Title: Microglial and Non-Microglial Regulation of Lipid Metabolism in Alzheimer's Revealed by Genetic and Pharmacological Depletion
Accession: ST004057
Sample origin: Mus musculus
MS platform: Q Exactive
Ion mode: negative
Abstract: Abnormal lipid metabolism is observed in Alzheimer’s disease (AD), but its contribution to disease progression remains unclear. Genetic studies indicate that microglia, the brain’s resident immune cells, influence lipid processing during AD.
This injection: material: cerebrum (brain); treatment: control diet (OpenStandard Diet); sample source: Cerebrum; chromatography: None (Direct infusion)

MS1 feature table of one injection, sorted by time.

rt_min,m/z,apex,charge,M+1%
3.45,674.482,8.3e4,-,-
3.45,663.422,7.1e4,-,-
3.45,835.586,5.8e4,-,-
3.45,759.464,5.5e4,-,-
3.45,888.479,4.9e4,-,-
3.45,983.844,4.2e4,-,-
3.45,807.499,4.2e4,-,-
3.45,760.985,4.2e4,-,-
3.45,726.499,4.0e4,-,-
3.45,689.393,3.9e4,-,-
3.45,659.449,3.8e4,-,-
3.45,709.472,3.8e4,-,-
3.45,721.335,3.7e4,-,-
3.45,702.963,3.6e4,-,-
3.45,593.950,3.6e4,-,-
3.45,733.414,3.1e4,-,-
3.45,618.447,3.1e4,-,-
3.45,716.521,3.0e4,-,-
3.45,773.491,2.8e4,2,147
3.45,625.407,2.6e4,-,-
3.46,620.417,6.1e4,-,-
3.46,700.498,3.4e4,-,-
3.47,645.910,2.7e4,-,-
3.47,670.957,2.5e4,-,-
3.48,840.563,8.0e4,-,-
3.48,598.359,6.0e4,-,-
3.48,965.848,4.8e4,-,-
3.48,564.278,4.1e4,-,-
3.48,572.429,4.0e4,-,-
3.48,567.508,3.8e4,-,-
3.48,711.435,3.7e4,-,-
3.48,557.455,3.7e4,-,-
3.48,828.896,3.7e4,-,-
3.48,602.426,3.6e4,-,-
3.48,787.394,3.3e4,-,-
3.48,742.385,3.3e4,-,-
3.48,621.452,3.1e4,-,-
3.48,973.548,3.0e4,-,-
3.48,629.337,2.7e4,-,-
3.49,643.381,8.3e4,-,-
3.49,938.830,7.4e4,-,-
3.49,579.276,6.3e4,-,-
3.49,941.802,5.5e4,1,48
3.49,674.946,4.9e4,-,-
3.49,861.231,4.1e4,-,-
3.49,861.546,4.1e4,-,-
3.49,581.293,4.1e4,-,-
3.49,722.451,3.8e4,-,-
3.49,982.104,3.6e4,-,-
3.49,795.442,3.5e4,-,-
3.49,776.558,3.5e4,-,-
3.49,958.767,2.5e4,-,-
3.49,615.407,2.4e4,-,-
3.49,794.948,2.2e4,-,-
3.50,742.442,4.2e4,-,-
3.50,664.346,3.3e4,-,-
3.50,720.953,2.8e4,-,-
3.51,864.567,3.8e4,-,-
3.51,910.935,3.1e4,-,-
3.51,967.086,2.7e4,-,-
3.52,744.552,4.3e4,-,-
3.52,727.001,3.3e4,-,-
3.52,879.603,3.1e4,-,-
3.52,607.471,2.8e4,-,-
3.53,677.447,4.0e4,-,-
3.53,723.476,3.5e4,-,-
3.53,739.379,3.4e4,-,-
3.53,760.985,3.1e4,-,-
3.53,693.386,3.1e4,-,-
3.53,785.551,2.9e4,-,-
3.54,732.480,4.1e4,-,-
3.54,891.640,4.0e4,-,-
3.54,833.928,2.6e4,-,-
3.56,772.986,3.9e4,-,-
3.56,704.302,3.5e4,-,-
3.56,604.324,3.1e4,-,-
3.56,812.443,2.8e4,-,-
3.56,593.422,2.3e4,-,-
3.56,585.451,2.2e4,-,-
3.57,791.937,7.7e4,-,-
3.57,703.403,6.8e4,-,-
3.57,910.551,4.8e4,-,-
3.57,658.937,4.7e4,-,-
3.57,942.420,4.4e4,-,-
3.57,800.930,3.6e4,-,-
3.57,786.562,3.5e4,-,-
3.57,692.444,3.5e4,-,-
3.57,774.526,3.4e4,-,-
3.57,778.900,3.3e4,-,-
3.57,911.889,3.1e4,-,-
3.57,660.386,2.8e4,-,-
3.57,907.635,2.8e4,-,-
3.57,976.782,2.5e4,-,-
3.58,727.507,3.4e4,2,86
3.58,822.926,2.8e4,-,-
3.58,689.393,2.7e4,-,-
3.58,633.331,3.4e4,-,-
3.58,852.573,3.4e4,-,-
3.58,792.543,3.4e4,-,-
3.58,825.433,3.0e4,-,-
3.59,812.541,6.1e4,-,-
3.59,736.985,5.6e4,-,-
3.59,773.490,4.1e4,-,-
3.59,577.454,3.7e4,-,-
3.59,842.431,2.6e4,-,-
3.59,942.805,2.6e4,-,-
3.60,805.519,5.5e4,-,-
3.60,749.530,4.2e4,-,-
3.60,710.372,3.5e4,-,-
3.60,621.420,2.6e4,-,-
3.60,841.500,2.5e4,-,-
3.60,643.120,2.4e4,-,-
3.61,713.946,2.8e4,-,-
3.62,841.932,6.6e4,-,-
3.62,557.455,3.2e4,-,-
3.62,804.952,2.6e4,-,-
3.62,856.509,2.4e4,-,-
3.62,995.125,2.3e4,-,-
3.62,619.492,2.1e4,-,-
3.64,812.540,4.9e4,-,-
3.64,761.898,3.3e4,-,-
3.64,607.471,2.5e4,-,-
3.64,567.444,2.0e4,-,-
3.65,909.547,7.4e4,-,-
3.65,802.558,4.4e4,-,-
3.65,751.001,3.8e4,-,-
3.65,772.396,3.4e4,-,-
3.65,822.526,3.4e4,-,-
3.65,723.476,3.2e4,-,-
3.65,716.521,3.0e4,-,-
3.65,778.573,3.0e4,-,-
3.65,811.895,3.0e4,-,-
3.65,910.935,2.9e4,-,-
3.65,801.403,2.8e4,-,-
3.65,593.407,2.8e4,-,-
3.65,593.950,2.7e4,-,-
3.65,649.360,2.7e4,-,-
3.65,817.933,2.7e4,-,-
3.65,925.426,2.5e4,-,-
3.65,720.516,3.9e4,-,-
3.65,751.545,3.7e4,-,-
3.65,734.953,3.0e4,-,-
3.65,722.451,2.8e4,-,-
3.65,976.781,2.8e4,-,-
3.65,714.506,2.7e4,-,-
3.65,664.346,2.7e4,-,-
3.65,818.951,2.3e4,-,-
3.66,727.545,3.7e4,-,-
3.66,660.386,2.6e4,-,-
3.66,702.963,2.1e4,-,-
3.67,834.582,1.0e5,-,-
3.67,750.497,5.4e4,-,-
3.67,658.937,4.9e4,-,-
3.67,747.978,4.4e4,-,-
3.67,772.986,3.8e4,-,-
3.67,563.502,3.2e4,-,-
3.67,596.441,2.9e4,-,-
3.67,973.835,2.7e4,-,-
3.67,939.091,2.6e4,-,-
3.67,730.545,2.5e4,-,-
3.67,695.907,2.3e4,-,-
3.68,776.558,3.8e4,-,-
3.68,785.551,3.6e4,-,-
3.68,685.543,3.5e4,-,-
3.68,794.948,2.6e4,-,-
3.68,841.499,2.6e4,-,-
3.69,643.947,3.1e4,-,-
3.69,677.447,3.0e4,-,-
3.69,985.827,2.6e4,-,-
3.69,856.568,2.3e4,-,-
3.70,917.853,2.4e4,-,-
3.71,559.455,4.3e4,-,-
3.71,594.462,2.1e4,-,-
3.72,948.838,8.2e4,-,-
3.72,783.930,2.9e4,-,-
3.72,645.387,3.0e4,-,-
3.73,710.372,3.4e4,-,-
3.73,842.431,3.2e4,-,-
3.73,643.120,2.8e4,-,-
3.74,881.515,9.5e4,-,-
3.74,904.615,8.0e4,-,-
3.74,878.600,7.2e4,1,52
3.74,761.491,6.1e4,-,-
3.74,737.994,4.7e4,-,-
3.74,979.130,4.7e4,-,-
3.74,721.335,4.5e4,-,-
3.74,813.732,4.2e4,-,-
3.74,580.270,3.9e4,-,-
3.74,770.504,3.9e4,-,-
3.74,786.563,3.7e4,-,-
3.74,591.476,3.7e4,-,-
3.74,850.548,3.7e4,-,-
3.74,782.432,3.6e4,-,-
3.74,644.385,3.3e4,-,-
3.74,674.948,3.3e4,-,-
3.74,689.393,3.3e4,-,-
3.74,760.468,3.3e4,-,-
3.74,788.973,3.2e4,2,113
3.74,768.528,3.2e4,-,-
3.74,942.806,3.1e4,-,-
3.74,714.506,3.0e4,-,-
3.74,902.932,3.0e4,-,-
3.74,760.984,2.8e4,-,-
3.74,669.456,2.6e4,-,-
3.74,802.956,2.6e4,-,-
3.74,607.471,2.4e4,-,-
3.74,623.570,2.3e4,-,-
3.74,913.527,2.2e4,-,-
3.75,678.906,5.5e4,-,-
3.75,882.847,5.5e4,-,-
3.75,776.506,4.7e4,-,-
3.75,764.522,4.7e4,-,-
3.75,758.531,4.4e4,-,-
3.75,999.851,4.2e4,-,-
3.75,630.493,4.0e4,-,-
3.75,759.433,3.8e4,-,-
3.75,576.446,3.6e4,-,-
3.75,678.463,3.5e4,-,-
3.75,782.495,3.4e4,-,-
3.75,854.494,3.3e4,-,-
3.75,994.940,3.2e4,-,-
3.75,850.927,3.2e4,-,-
3.75,633.332,3.1e4,-,-
3.75,875.429,3.0e4,-,-
3.75,800.930,3.0e4,-,-
3.75,694.784,3.0e4,-,-
3.75,861.546,2.9e4,-,-
3.75,989.087,2.9e4,-,-
3.75,939.091,2.8e4,-,-
3.75,704.405,2.8e4,-,-
3.75,694.800,2.7e4,-,-
3.75,660.387,2.7e4,-,-
3.75,578.912,2.7e4,-,-
3.75,581.293,2.4e4,-,-
3.75,553.279,2.4e4,-,-
3.75,593.407,2.1e4,-,-
3.76,664.346,3.5e4,-,-
3.76,597.426,3.4e4,-,-
3.76,944.108,2.5e4,-,-
3.76,611.487,2.5e4,-,-
3.77,767.540,8.7e4,-,-
3.77,812.542,6.8e4,-,-
3.77,763.508,6.1e4,-,-
3.77,995.125,4.0e4,-,-
3.77,760.484,3.6e4,-,-
3.77,678.402,3.6e4,-,-
3.77,563.956,3.0e4,-,-
3.77,807.498,2.7e4,-,-
3.77,655.549,2.3e4,-,-
3.77,730.950,2.2e4,-,-
3.77,565.281,2.1e4,-,-
3.78,728.903,3.8e4,-,-
3.78,719.466,2.6e4,-,-
3.82,842.434,2.2e4,-,-
3.83,612.097,2.9e4,-,-
3.84,602.427,3.2e4,-,-
3.84,551.954,2.2e4,-,-
3.85,807.931,4.2e4,-,-
3.85,613.952,3.9e4,-,-
3.85,723.978,3.5e4,-,-
3.85,834.485,3.3e4,-,-
3.85,684.942,3.2e4,-,-
3.85,780.949,3.2e4,-,-
3.85,869.667,3.1e4,-,-
3.85,995.126,3.1e4,-,-
3.85,906.925,3.0e4,-,-
3.85,604.324,2.8e4,-,-
3.85,917.486,2.7e4,-,-
3.85,800.931,2.2e4,-,-
3.86,812.540,7.3e4,-,-
3.86,590.440,4.2e4,-,-
3.86,704.303,4.0e4,-,-
3.86,555.440,3.5e4,-,-
3.86,669.456,3.3e4,-,-
3.86,940.923,3.2e4,-,-
3.86,591.476,3.2e4,-,-
3.86,567.273,2.9e4,-,-
3.86,804.953,2.6e4,-,-
3.86,973.835,2.5e4,-,-
3.86,880.509,2.2e4,-,-
3.86,861.943,2.1e4,-,-
3.86,828.459,4.4e4,-,-
3.86,879.604,4.2e4,-,-
3.86,888.479,4.2e4,-,-
3.86,674.946,4.1e4,-,-
3.86,689.393,4.1e4,-,-
3.86,742.441,3.0e4,-,-
3.86,801.403,3.0e4,-,-
3.86,772.396,2.8e4,-,-
3.86,585.362,2.7e4,-,-
3.86,815.562,2.7e4,-,-
3.86,856.568,2.7e4,-,-
3.86,553.279,2.6e4,-,-
3.86,734.953,2.5e4,-,-
3.86,777.510,2.4e4,-,-
3.86,683.159,2.1e4,-,-
3.86,645.910,2.1e4,-,-
3.87,782.432,3.9e4,-,-
3.87,813.732,3.3e4,-,-
3.87,563.955,3.2e4,-,-
3.87,973.549,3.1e4,-,-
3.87,593.407,2.7e4,-,-
3.87,642.447,2.3e4,-,-
3.88,747.477,4.0e4,-,-
3.88,822.526,3.5e4,-,-
3.88,911.889,2.9e4,-,-
3.88,714.505,2.5e4,-,-
3.88,563.503,2.2e4,-,-
3.90,575.466,3.0e4,-,-
3.91,607.471,3.2e4,-,-
3.91,611.487,2.6e4,-,-
3.92,557.455,3.3e4,-,-
3.92,943.425,3.0e4,-,-
3.92,782.495,2.9e4,-,-
3.92,655.549,2.8e4,-,-
3.92,922.919,2.6e4,-,-
3.92,875.429,2.5e4,-,-
3.93,772.483,2.9e4,-,-
3.94,553.278,2.6e4,-,-
3.94,620.864,2.1e4,-,-
3.95,700.537,3.7e4,-,-
3.95,600.255,2.3e4,-,-
3.95,594.288,2.0e4,-,-
3.96,660.386,2.7e4,-,-
3.96,850.521,1.9e4,-,-
3.98,985.827,2.5e4,-,-
